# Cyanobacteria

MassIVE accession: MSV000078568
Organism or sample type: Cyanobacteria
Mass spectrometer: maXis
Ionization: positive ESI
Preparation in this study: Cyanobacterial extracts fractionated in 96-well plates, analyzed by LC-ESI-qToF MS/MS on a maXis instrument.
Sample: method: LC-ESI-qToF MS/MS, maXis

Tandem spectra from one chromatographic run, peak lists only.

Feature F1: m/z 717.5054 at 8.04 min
Peak m/z       Intensity [%]
44.962         6.6
137.059        6.3
138.065        5.7
145.103        6.6
150.877        6.7
226.951        6.2
251.133        5.8
267.184        5.8
321.144        6.6
343.211        5.4
345.240        13.3
349.199        7.5
353.018        5.6
355.190        6.3
369.240        100.0
369.290        5.7
370.243        28.1
371.253        27.5
372.260        7.9
384.922        6.3
387.280        8.7
393.226        7.3
394.244        8.7
397.269        6.9
543.818        6.0
685.762        6.1
715.489        6.7
717.505        22.0

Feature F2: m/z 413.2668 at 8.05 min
Peak m/z       Intensity [%]
111.892        8.7
113.914        9.3
177.095        9.5
197.124        9.6
201.098        9.3
219.101        10.2
223.132        8.9
231.126        10.6
235.131        8.9
236.164        10.4
241.114        9.1
245.897        8.7
276.943        9.3
293.183        18.9
303.201        8.9
305.113        11.1
320.720        10.2
325.228        13.2
328.202        9.8
353.149        9.1
367.219        24.5
368.232        9.3
369.036        8.9
370.039        8.9
372.900        8.9
395.263        9.5
411.250        30.2
413.267        100.0

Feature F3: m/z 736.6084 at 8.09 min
Peak m/z       Intensity [%]
219.101        4.8
244.886        3.2
245.135        3.2
333.251        3.2
345.240        10.0
358.212        3.9
369.240        100.0
370.244        25.2
371.257        28.6
372.255        13.6
373.271        14.7
374.274        6.3
375.253        5.2
387.249        22.6
388.254        6.8
388.291        3.9
389.245        4.3
393.238        5.9
395.253        4.7
413.269        4.7
425.266        3.0
475.372        4.0
499.399        3.2
524.266        3.4
736.604        9.8

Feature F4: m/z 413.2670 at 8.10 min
Peak m/z       Intensity [%]
133.067        6.2
157.056        6.2
167.089        6.2
172.109        6.2
186.898        5.9
195.102        16.3
206.126        9.3
213.127        11.1
224.131        7.6
245.152        8.8
247.131        14.0
249.150        8.6
253.155        10.7
286.191        24.7
299.212        6.9
301.174        8.1
301.204        6.4
303.189        8.4
303.221        6.5
306.178        5.9
315.190        8.8
327.194        34.8
328.198        10.3
367.228        6.4
395.253        24.5
411.176        7.8
411.249        11.7
413.265        100.0

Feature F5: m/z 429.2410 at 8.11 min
Peak m/z       Intensity [%]
165.080        14.8
177.130        13.8
204.971        15.1
226.948        32.5
231.098        15.8
241.126        15.4
245.082        13.8
259.130        18.7
285.232        16.1
295.073        13.8
298.117        16.7
315.003        15.1
322.086        13.8
325.294        17.0
336.138        16.7
355.268        18.7
362.220        17.7
364.876        14.5
371.257        23.8
377.313        15.1
384.190        34.4
385.197        100.0
386.205        40.8
400.452        14.8
403.221        14.2
416.863        13.8
427.254        18.0
427.301        20.6

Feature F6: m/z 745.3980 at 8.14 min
Peak m/z       Intensity [%]
108.091        7.6
178.096        8.9
218.127        14.0
219.096        19.7
272.169        9.0
279.157        8.9
328.270        8.4
368.172        7.8
369.237        15.8
373.262        8.7
381.310        7.8
381.979        7.8
384.193        60.5
384.863        9.2
385.198        31.4
385.262        20.5
385.287        13.0
387.201        9.8
387.248        100.0
388.256        23.9
389.272        8.1
395.248        12.9
397.268        11.0
401.082        7.9
413.270        10.9
569.901        7.8
605.364        8.5
709.374        7.9

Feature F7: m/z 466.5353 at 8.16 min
Peak m/z       Intensity [%]
139.080        7.6
150.067        7.9
153.027        7.1
192.131        8.7
193.155        10.8
199.104        7.3
209.078        9.0
215.031        7.3
219.172        7.4
244.295        8.6
250.077        7.7
251.101        7.9
267.740        7.1
288.921        7.1
327.059        8.6
330.022        7.3
331.161        8.1
332.931        7.7
345.238        7.1
352.038        7.6
369.243        21.0
378.037        7.3
387.252        11.5
422.883        7.4
432.266        8.4
434.209        8.7
442.150        8.1
466.534        100.0

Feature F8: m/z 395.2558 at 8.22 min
Peak m/z       Intensity [%]
133.094        11.7
135.081        16.5
145.103        12.4
177.989        11.4
185.128        11.4
190.166        12.7
197.053        15.9
197.076        15.2
224.081        17.5
225.077        16.5
233.172        11.4
256.157        14.9
257.069        14.9
273.012        11.4
286.311        14.0
296.902        13.6
299.200        11.7
316.159        14.6
327.235        11.7
328.695        11.7
331.266        13.6
345.134        14.0
355.981        13.3
358.298        12.4
371.863        13.0
393.234        28.9
393.274        13.0
395.255        100.0

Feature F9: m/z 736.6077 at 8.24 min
Peak m/z       Intensity [%]
144.100        7.5
147.960        7.5
215.101        7.5
227.103        10.5
236.147        12.3
303.197        7.6
357.197        9.6
362.928        8.4
368.221        7.9
369.241        100.0
370.244        28.0
371.252        37.1
372.258        15.9
373.268        57.4
374.273        12.3
385.270        13.0
387.197        7.8
387.251        19.1
388.242        7.6
389.259        29.5
390.260        12.5
391.312        7.6
395.263        9.4
474.381        10.9
480.378        11.0
534.915        9.1
645.517        7.8
736.604        23.5

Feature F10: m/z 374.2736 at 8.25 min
Peak m/z       Intensity [%]
141.020        21.7
143.089        16.8
161.133        18.2
170.094        17.5
206.133        19.6
211.115        16.4
218.124        19.2
226.121        16.1
239.167        15.7
263.177        16.1
284.187        17.5
287.144        18.2
287.179        19.2
293.182        27.6
299.202        22.4
307.150        17.5
309.222        17.5
313.162        19.6
320.709        18.2
328.234        28.7
333.163        17.8
335.704        21.0
338.756        19.9
344.218        16.8
359.260        18.5
371.252        75.9
372.262        100.0
374.278        62.6

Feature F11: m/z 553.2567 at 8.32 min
Peak m/z       Intensity [%]
113.095        3.6
189.163        4.1
207.148        4.3
226.952        3.7
227.037        3.7
263.126        3.6
278.296        3.8
286.146        4.2
288.911        3.6
291.114        5.6
341.181        4.3
343.265        4.4
350.891        6.4
357.075        3.7
369.223        3.9
369.720        4.1
388.157        4.1
393.054        3.8
420.182        6.8
437.271        4.3
438.820        3.5
441.468        3.6
467.328        3.6
469.236        3.5
472.475        3.8
524.785        3.7
551.302        3.6
553.255        100.0

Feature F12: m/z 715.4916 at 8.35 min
Peak m/z       Intensity [%]
269.949        3.3
283.047        3.4
326.717        3.1
345.234        4.5
369.240        100.0
370.244        48.8
371.252        11.1
385.279        3.6
387.389        3.5
575.445        3.1
695.846        3.0

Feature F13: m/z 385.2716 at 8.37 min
Peak m/z       Intensity [%]
111.039        5.2
119.086        5.6
135.115        5.5
157.098        5.5
161.854        5.8
176.984        5.2
214.258        5.2
215.145        6.9
218.136        6.4
219.096        12.2
220.111        7.2
221.118        7.5
235.995        5.7
241.005        5.2
255.173        6.3
259.128        10.9
261.149        11.3
274.171        7.1
276.139        6.0
279.173        5.9
296.192        5.3
299.167        6.2
299.255        5.5
301.173        12.2
326.199        5.5
373.234        5.4
383.264        10.3
385.271        100.0

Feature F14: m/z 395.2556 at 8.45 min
Peak m/z       Intensity [%]
106.077        9.9
136.119        9.9
142.079        9.1
156.080        7.5
185.128        8.1
226.960        9.3
231.137        6.9
242.925        7.9
244.145        6.9
286.314        8.3
323.126        8.9
339.823        8.9
352.202        10.1
355.162        5.8
356.263        9.1
357.200        9.9
357.304        7.1
361.269        7.7
393.237        25.6
395.257        100.0

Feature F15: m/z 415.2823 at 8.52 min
Peak m/z       Intensity [%]
123.046        3.9
151.067        4.3
209.112        7.1
229.000        4.3
235.124        4.9
237.265        4.2
245.117        5.4
245.147        9.2
246.161        17.7
257.147        6.5
286.185        9.8
291.980        4.4
297.181        11.1
299.197        5.2
301.179        5.2
303.184        4.5
315.193        13.6
327.192        100.0
328.197        22.7
329.199        4.7
344.200        5.1
344.234        5.5
347.248        4.6
359.207        4.1
397.269        20.3
398.277        11.2
413.266        17.8
415.281        78.7

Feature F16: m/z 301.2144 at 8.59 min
Peak m/z       Intensity [%]
109.110        3.9
111.115        4.6
112.990        3.8
135.120        3.9
166.082        4.3
166.103        4.5
167.097        4.2
170.048        4.0
173.140        5.7
179.064        4.0
184.885        4.1
194.117        5.0
203.104        3.7
207.195        4.9
211.118        3.9
211.138        4.2
215.177        3.7
238.122        4.5
242.190        3.9
249.908        3.9
277.149        3.7
279.057        4.6
281.149        5.3
281.236        3.8
282.325        4.4
285.215        4.4
299.192        6.2
301.214        100.0

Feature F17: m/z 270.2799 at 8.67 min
Peak m/z       Intensity [%]
65.964         6.0
95.089         8.4
102.091        6.8
121.104        5.4
124.013        7.1
133.993        6.4
141.068        7.1
146.056        5.3
153.078        5.4
155.040        6.6
175.102        5.3
177.040        7.2
183.003        6.9
184.874        5.5
191.087        7.6
201.180        11.5
202.192        4.0
203.115        7.9
210.124        11.9
217.924        8.6
229.218        20.2
229.265        5.1
232.134        5.7
246.971        5.4
267.141        8.7
270.280        100.0

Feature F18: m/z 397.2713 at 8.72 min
Peak m/z       Intensity [%]
109.101        2.8
144.975        3.1
147.117        4.3
165.145        3.0
192.007        2.9
219.051        3.0
245.179        2.7
250.074        3.4
255.123        3.7
262.925        3.1
277.112        3.0
286.308        5.0
301.214        5.4
308.159        3.2
313.165        4.1
313.212        3.1
353.246        4.7
355.258        5.5
357.241        3.0
359.845        2.7
363.805        3.0
372.777        3.0
374.204        3.1
381.015        3.0
393.292        3.1
395.203        3.7
395.259        7.0
397.272        100.0

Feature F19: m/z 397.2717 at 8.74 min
Peak m/z       Intensity [%]
129.068        5.5
158.108        6.8
160.119        5.4
166.059        5.6
171.127        5.0
191.021        5.5
209.107        5.2
237.091        5.2
242.159        6.4
259.946        5.6
269.123        6.4
282.151        5.8
286.299        5.1
291.114        5.1
295.193        5.2
313.193        5.2
317.818        4.9
324.208        5.7
331.183        5.7
335.238        6.0
353.246        25.2
354.187        5.5
355.255        13.6
367.280        5.1
394.272        7.6
395.256        16.1
395.751        5.1
397.271        100.0

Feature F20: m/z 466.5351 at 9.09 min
Peak m/z       Intensity [%]
139.076        9.4
155.067        3.0
165.089        4.8
177.091        10.0
178.093        5.5
197.078        3.3
221.118        5.0
289.282        4.4
307.301        5.8
319.223        3.5
330.915        3.7
364.150        3.3
392.227        3.6
399.357        3.5
403.362        5.3
404.363        4.6
417.266        3.8
418.366        5.5
427.358        7.7
428.356        4.7
432.298        3.5
436.406        3.3
445.365        22.9
445.437        3.1
446.369        11.5
463.377        12.2
464.379        5.6
466.533        100.0

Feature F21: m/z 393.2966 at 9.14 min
Peak m/z       Intensity [%]
135.120        6.0
149.030        6.6
167.864        7.8
173.137        8.8
197.129        5.5
222.081        6.0
226.948        5.8
243.217        6.7
249.163        5.6
311.158        6.4
313.227        6.4
327.233        5.6
328.992        5.6
339.233        7.5
344.939        5.5
349.181        5.5
354.291        6.0
380.914        5.5
391.168        6.6
393.299        100.0

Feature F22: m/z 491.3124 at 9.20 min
Peak m/z       Intensity [%]
104.971        40.8
130.074        44.7
169.096        39.8
207.091        38.8
220.936        39.8
242.283        51.5
245.103        38.8
253.162        43.7
261.144        44.7
265.073        44.7
285.130        39.8
290.917        37.9
323.212        41.7
327.223        57.3
342.204        40.8
346.248        44.7
351.101        46.6
357.135        39.8
377.186        100.0
425.120        38.8
451.291        89.3
456.230        45.6
465.278        37.9
475.899        51.5
485.333        55.3
489.294        41.7
489.796        61.2
491.315        66.0

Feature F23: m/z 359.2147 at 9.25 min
Peak m/z       Intensity [%]
115.149        6.5
135.076        6.1
140.058        6.4
142.076        6.4
179.024        6.8
193.082        6.2
197.110        6.2
219.095        6.2
224.165        7.0
225.100        24.6
226.108        13.2
238.100        7.3
240.124        6.2
241.132        6.2
245.896        6.5
253.132        10.2
254.134        7.0
267.151        23.7
268.155        12.4
288.915        7.3
293.196        6.8
301.131        11.5
302.138        10.0
309.190        7.7
315.147        9.3
316.161        14.5
320.744        7.0
359.211        100.0

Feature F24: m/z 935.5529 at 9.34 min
Peak m/z       Intensity [%]
158.960        9.9
195.000        8.7
226.951        21.8
233.125        9.7
260.145        9.1
281.159        8.7
362.924        9.5
430.287        8.5
453.221        9.7
468.332        9.3
477.247        11.1
495.249        8.9
503.236        12.7
534.263        13.7
538.230        8.7
551.244        8.7
552.233        12.3
568.326        8.7
579.263        9.3
580.262        15.1
614.947        8.7
691.518        8.5
695.123        9.1
750.463        9.1
831.570        9.7
865.737        8.9
866.835        8.7
935.547        100.0

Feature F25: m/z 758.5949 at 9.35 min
Peak m/z       Intensity [%]
95.120         11.1
146.035        11.9
158.968        11.7
162.123        13.3
236.150        47.8
262.932        14.6
271.249        11.7
337.219        11.9
349.273        13.8
370.257        12.5
415.274        11.4
444.270        12.7
452.290        14.6
456.374        18.3
456.426        12.5
474.260        11.4
474.376        100.0
475.382        38.2
476.382        12.5
504.376        18.0
506.381        30.8
522.384        19.4
524.392        41.7
648.784        11.7
669.483        12.2
671.519        15.9
672.509        14.6
701.387        12.5

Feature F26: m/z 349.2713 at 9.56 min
Peak m/z       Intensity [%]
93.071         5.6
96.057         5.2
98.984         5.3
135.046        5.2
137.059        5.8
143.082        5.2
144.095        5.6
145.828        5.3
147.117        5.3
157.109        5.4
185.099        6.2
189.164        6.2
201.103        6.6
214.888        6.2
217.158        5.8
259.221        5.6
264.270        5.6
267.086        5.2
301.215        5.2
307.992        5.3
325.740        6.5
326.225        5.4
326.746        6.5
335.748        6.7
347.191        12.3
347.255        10.5
347.297        5.3
349.272        100.0

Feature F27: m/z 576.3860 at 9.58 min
Peak m/z       Intensity [%]
201.218        4.4
226.947        7.3
236.919        5.4
260.180        4.7
279.123        5.2
306.900        7.4
311.079        4.6
320.870        4.8
330.136        5.4
338.133        5.9
369.157        4.7
387.239        4.7
404.272        5.3
439.754        8.0
502.753        4.8
505.349        6.0
521.316        4.8
548.804        4.9
559.764        4.7
565.389        4.5
566.390        6.1
573.394        9.3
573.487        5.0
573.703        4.6
573.893        8.2
574.283        5.8
574.394        8.3
576.384        100.0

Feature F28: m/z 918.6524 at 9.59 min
Peak m/z       Intensity [%]
158.961        100.0
209.155        55.3
218.138        57.9
226.951        86.9
242.921        59.2
288.928        88.1
292.919        56.6
299.117        60.5
308.867        71.0
353.282        59.2
364.883        68.4
395.192        57.9
411.282        60.5
439.320        55.3
487.281        61.9
498.900        55.3
506.285        57.9
561.790        60.5
570.342        56.6
570.775        56.6
579.797        59.2
609.366        59.2
691.767        60.5
697.464        57.9
789.990        89.5
809.590        61.9
863.581        57.9
915.556        84.2

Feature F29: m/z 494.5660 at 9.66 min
Peak m/z       Intensity [%]
140.065        1.5
153.029        1.7
195.067        1.9
198.117        1.6
224.851        1.8
226.952        4.7
239.180        1.5
250.868        1.5
277.878        1.9
285.154        1.7
287.131        1.8
288.923        3.5
316.187        1.8
320.121        1.8
335.197        1.7
355.910        1.9
379.234        1.6
387.099        1.5
387.291        1.5
393.307        1.9
427.272        2.3
435.280        1.6
435.521        1.6
482.828        1.7
488.579        1.9
492.530        2.4
492.563        1.7
494.567        100.0

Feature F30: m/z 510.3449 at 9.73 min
Peak m/z       Intensity [%]
54.085         5.4
163.069        6.9
166.090        5.7
223.159        5.5
244.223        5.5
256.269        6.0
257.242        20.4
299.159        6.4
311.156        5.5
313.186        6.0
317.665        9.3
338.844        5.7
354.762        5.8
379.257        5.5
397.225        7.7
411.254        10.3
413.276        8.6
417.209        5.7
442.868        6.4
444.870        6.8
453.785        9.8
469.331        6.2
499.855        7.2
506.563        6.9
507.867        5.9
508.442        5.5
508.551        100.0
510.342        84.3

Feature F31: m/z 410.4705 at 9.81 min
Peak m/z       Intensity [%]
111.144        7.7
173.093        10.9
184.887        10.4
189.011        12.1
199.146        11.6
214.250        8.7
239.161        14.8
283.172        9.9
301.139        9.7
335.201        11.1
341.230        8.5
344.237        11.1
363.953        10.7
369.805        10.2
393.264        9.0
408.298        8.5
410.470        100.0

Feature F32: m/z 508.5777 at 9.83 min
Peak m/z       Intensity [%]
144.143        10.7
161.088        11.2
190.115        11.7
226.960        13.3
255.292        9.9
256.267        12.8
256.304        10.9
268.298        11.2
270.331        13.6
271.060        11.7
284.296        13.6
288.915        9.3
308.887        12.5
351.393        10.9
356.260        10.7
358.213        10.4
362.247        13.3
375.260        10.7
390.814        10.4
413.276        11.5
426.826        18.1
439.125        9.9
441.339        10.7
460.180        11.5
492.547        10.1
505.355        9.3
506.519        12.5
508.576        100.0

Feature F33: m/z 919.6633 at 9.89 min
Peak m/z       Intensity [%]
158.960        31.4
226.953        63.2
244.058        22.9
259.087        22.4
288.853        26.9
325.287        25.1
405.186        22.9
414.270        22.9
433.183        25.6
442.301        25.1
524.832        26.0
560.764        27.8
653.436        54.2
749.505        37.2
750.528        35.0
767.490        26.0
772.563        23.3
784.598        29.6
785.616        23.3
789.513        30.1
831.579        35.9
832.546        32.7
832.587        26.0
901.646        60.5
917.540        25.6
917.648        55.2
919.660        63.2
919.674        100.0

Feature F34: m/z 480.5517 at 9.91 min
Peak m/z       Intensity [%]
66.011         6.6
123.112        7.5
181.051        7.0
203.916        6.6
210.046        7.6
223.064        5.6
226.954        5.5
254.287        5.5
268.959        5.6
314.226        7.8
329.248        5.9
352.756        7.3
373.165        6.2
375.206        6.2
397.384        9.8
413.274        15.4
414.283        5.6
416.855        6.1
421.325        7.3
432.279        7.8
435.350        7.2
442.250        5.6
453.857        8.3
456.838        5.8
463.360        5.6
468.857        8.0
478.443        7.0
480.550        100.0

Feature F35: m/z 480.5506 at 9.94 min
Peak m/z       Intensity [%]
141.056        7.3
171.127        5.4
178.981        6.0
187.113        6.0
202.155        4.9
229.262        5.6
242.286        5.9
255.187        6.1
256.301        5.2
267.031        7.1
277.175        5.0
284.117        7.1
288.100        6.8
327.225        6.1
338.254        7.1
341.248        5.6
381.275        5.0
394.323        5.0
399.183        7.8
409.239        5.6
411.323        6.4
413.270        14.9
414.256        9.3
453.141        6.8
476.100        7.8
477.322        4.7
478.322        6.0
480.551        100.0

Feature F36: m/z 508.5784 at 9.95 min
Peak m/z       Intensity [%]
107.973        11.9
140.055        8.9
154.154        8.0
164.148        8.9
219.245        9.5
236.151        10.2
254.287        9.8
256.264        16.9
284.293        14.1
301.215        10.0
310.066        8.2
326.879        10.6
345.267        12.6
346.793        12.4
371.161        11.1
413.267        24.1
414.271        9.1
419.220        13.0
447.271        11.3
453.238        8.2
453.323        8.2
464.493        8.7
466.533        9.5
467.303        10.6
493.548        10.6
498.434        9.5
506.577        10.4
508.573        100.0

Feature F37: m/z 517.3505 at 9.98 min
Peak m/z       Intensity [%]
161.998        3.3
175.128        3.3
191.142        5.0
205.040        3.6
238.254        3.7
243.946        4.6
244.923        4.0
252.870        3.9
253.117        3.3
254.113        4.8
349.336        4.4
352.249        4.4
377.139        4.4
381.275        4.5
386.410        3.5
394.998        4.5
405.675        4.3
414.274        4.5
415.292        4.0
447.228        4.0
453.293        3.4
479.301        3.6
493.242        5.0
512.498        4.2
514.365        5.5
515.365        5.1
515.444        3.6
517.349        100.0

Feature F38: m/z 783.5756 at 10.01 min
Peak m/z       Intensity [%]
301.140        4.4
393.298        100.0
394.300        20.8
395.305        4.1
413.267        45.3
414.269        14.9

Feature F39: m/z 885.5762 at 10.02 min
Peak m/z       Intensity [%]
413.266        27.6
414.270        9.8
494.566        12.0
495.300        100.0
495.570        4.8
496.303        27.2
497.305        3.9
885.577        6.6

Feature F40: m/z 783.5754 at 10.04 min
Peak m/z       Intensity [%]
301.141        5.9
393.297        100.0
394.301        25.9
395.304        4.7
413.266        44.9
414.268        13.6
415.268        5.4
697.538        3.6

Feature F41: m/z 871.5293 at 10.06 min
Peak m/z       Intensity [%]
301.140        4.5
413.266        100.0
414.268        28.8
415.272        4.4
480.547        9.2
481.253        12.9
482.259        3.3
803.545        3.1

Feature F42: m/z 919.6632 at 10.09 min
Peak m/z       Intensity [%]
169.044        15.6
185.038        21.9
226.946        23.6
243.210        13.8
262.196        18.4
301.218        15.0
327.207        17.3
402.126        15.8
413.267        100.0
414.268        24.2
505.264        21.6
653.447        30.5
654.439        14.1
677.967        18.7
697.550        23.9
750.495        30.2
782.830        14.1
784.620        18.4
785.623        17.0
789.985        18.2
831.566        30.8
832.584        22.2
832.642        14.1
901.652        24.8
902.632        15.6
903.626        24.2
917.632        23.1
919.666        92.8

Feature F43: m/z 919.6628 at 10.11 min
Peak m/z       Intensity [%]
134.102        16.4
137.024        17.5
141.056        17.5
158.958        20.7
185.128        17.9
226.949        56.4
229.136        17.1
382.823        20.7
389.138        17.9
413.267        100.0
413.376        19.3
414.274        25.7
415.783        16.4
617.292        17.5
653.438        24.3
695.517        18.6
697.542        48.9
751.471        16.8
784.590        36.4
831.571        29.6
831.638        18.9
885.672        17.9
901.646        40.4
917.193        18.2
917.458        17.9
917.634        20.4
917.735        18.2
919.664        79.3

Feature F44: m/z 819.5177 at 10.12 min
Peak m/z       Intensity [%]
158.964        5.0
226.952        5.4
314.844        3.5
362.928        3.4
413.262        16.6
414.270        5.9
427.283        10.6
428.286        7.6
429.241        100.0
430.246        24.5
430.908        3.3
431.239        7.8
432.249        3.7
784.987        3.1

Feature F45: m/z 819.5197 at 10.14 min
Peak m/z       Intensity [%]
158.963        5.1
171.004        3.3
226.947        6.0
294.942        3.3
301.140        4.1
303.266        4.5
317.105        3.2
331.273        4.5
362.921        3.8
385.378        3.3
412.846        3.2
413.265        30.8
414.269        17.8
415.292        5.1
427.283        27.7
428.284        9.1
429.238        100.0
429.390        3.7
430.241        40.9
430.908        5.4
431.137        3.8
431.234        10.0
445.290        3.6
472.783        3.6
567.277        3.4
580.863        3.2
606.388        3.5
817.510        5.6

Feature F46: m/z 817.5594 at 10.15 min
Peak m/z       Intensity [%]
158.962        14.2
159.827        4.4
226.949        18.4
230.049        5.7
281.178        4.2
301.141        7.6
311.852        4.2
315.144        4.2
357.139        5.3
362.927        6.2
371.030        5.3
386.340        4.4
413.205        4.2
413.265        58.0
414.271        16.3
424.427        5.7
424.490        4.4
425.248        4.7
425.275        6.9
427.279        64.2
428.281        23.1
429.239        100.0
430.241        27.4
430.913        9.4
431.240        17.3
480.910        4.3
815.047        5.8
815.501        4.7

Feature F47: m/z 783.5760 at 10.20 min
Peak m/z       Intensity [%]
129.120        4.3
184.073        6.5
185.789        4.7
194.092        4.9
318.737        4.8
382.286        4.3
392.242        5.1
393.297        100.0
394.301        8.6
395.339        6.5
396.318        4.6
410.286        5.5
413.265        44.7
414.273        7.3
465.352        5.1
515.874        4.4
564.394        4.8
695.536        5.4
696.532        6.8
697.533        15.0
699.527        6.5
707.737        5.6
710.578        5.1
711.575        4.8
718.633        7.0
726.540        4.7
780.550        5.8
783.576        6.5

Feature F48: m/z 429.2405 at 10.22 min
Peak m/z       Intensity [%]
149.096        3.1
158.963        4.6
159.963        3.2
182.131        3.1
187.079        4.5
222.991        3.6
226.951        35.2
243.132        4.8
260.067        3.1
292.957        6.9
308.131        3.1
367.798        3.5
427.175        3.2
427.231        5.1
427.282        100.0
429.240        16.1

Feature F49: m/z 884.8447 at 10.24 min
Peak m/z       Intensity [%]
158.965        9.3
200.958        8.1
204.985        7.1
226.139        9.3
226.951        7.0
270.961        9.8
294.936        8.1
301.173        7.5
319.170        6.8
319.220        7.5
353.380        7.0
355.306        7.1
362.930        9.5
393.840        7.3
402.230        7.8
408.848        8.3
413.264        15.1
448.466        8.0
493.549        8.3
494.566        100.0
495.290        12.2
495.563        47.2
496.296        9.7
496.562        8.8
518.276        7.8
612.332        6.8
616.847        7.1
852.580        7.5

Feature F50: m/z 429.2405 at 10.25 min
Peak m/z       Intensity [%]
158.963        8.2
226.952        31.5
227.012        3.2
245.148        3.5
290.174        3.3
294.940        3.4
307.091        3.2
307.142        3.8
331.267        3.5
348.373        3.0
427.282        100.0
429.245        18.1

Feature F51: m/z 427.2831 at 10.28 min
Peak m/z       Intensity [%]
158.957        10.9
184.890        10.9
193.120        6.7
222.981        5.7
223.123        6.9
226.951        26.8
263.120        6.4
270.225        5.7
284.298        5.7
288.925        5.8
314.209        5.8
339.933        5.8
342.117        5.4
381.303        5.5
424.351        9.6
424.452        7.6
424.484        8.4
424.776        5.2
425.288        6.7
425.328        4.9
425.491        11.4
427.282        100.0
